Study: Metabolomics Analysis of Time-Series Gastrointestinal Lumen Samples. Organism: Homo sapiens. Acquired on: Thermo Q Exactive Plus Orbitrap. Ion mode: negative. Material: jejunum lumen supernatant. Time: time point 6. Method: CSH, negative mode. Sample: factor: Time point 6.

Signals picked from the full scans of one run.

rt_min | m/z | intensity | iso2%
10.03 | 224.0221 | 1.4e5 | -
10.04 | 277.0275 | 1.2e5 | -
10.04 | 820.6412 | 1.2e5 | -
10.04 | 468.9688 | 1.2e5 | -
10.04 | 233.1541 | 9.2e4 | -
10.04 | 363.2562 | 6.4e4 | -
10.05 | 166.0315 | 4.7e5 | -
10.05 | 156.9796 | 1.4e5 | -
10.05 | 156.9423 | 6.9e4 | -
10.06 | 213.1339 | 1.7e5 | -
10.06 | 126.0908 | 1.4e5 | -
10.06 | 127.0025 | 8.4e4 | -
10.06 | 220.0191 | 7.6e4 | -
10.06 | 302.0877 | 6.2e4 | -
10.07 | 116.9709 | 3.5e5 | -
10.07 | 262.0201 | 2.3e5 | -
10.07 | 891.6760 | 7.5e4 | -
10.08 | 212.0515 | 2.6e5 | -
10.08 | 121.0279 | 1.7e5 | -
10.08 | 370.2427 | 1.3e5 | -
10.08 | 146.0233 | 1.2e5 | -
10.08 | 217.0070 | 8.9e4 | -
10.08 | 278.9379 | 7.4e4 | -
10.08 | 297.9967 | 6.8e4 | -
10.08 | 183.0320 | 6.8e4 | -
10.08 | 262.9263 | 1.3e5 | -
10.08 | 160.9724 | 6.8e4 | -
10.09 | 140.9851 | 2.8e5 | -
10.09 | 300.0085 | 1.2e5 | -
10.09 | 216.9957 | 7.3e4 | -
10.10 | 398.9860 | 2.2e5 | -
10.10 | 116.9270 | 1.5e5 | -
10.10 | 272.0953 | 8.9e4 | -
10.10 | 338.9597 | 6.5e4 | -
10.11 | 141.0453 | 2.7e5 | -
10.11 | 347.0103 | 1.1e5 | -
10.11 | 217.0381 | 1.0e5 | -
10.12 | 276.9420 | 2.7e5 | -
10.12 | 300.9114 | 1.4e5 | -
10.12 | 215.0811 | 7.1e4 | -
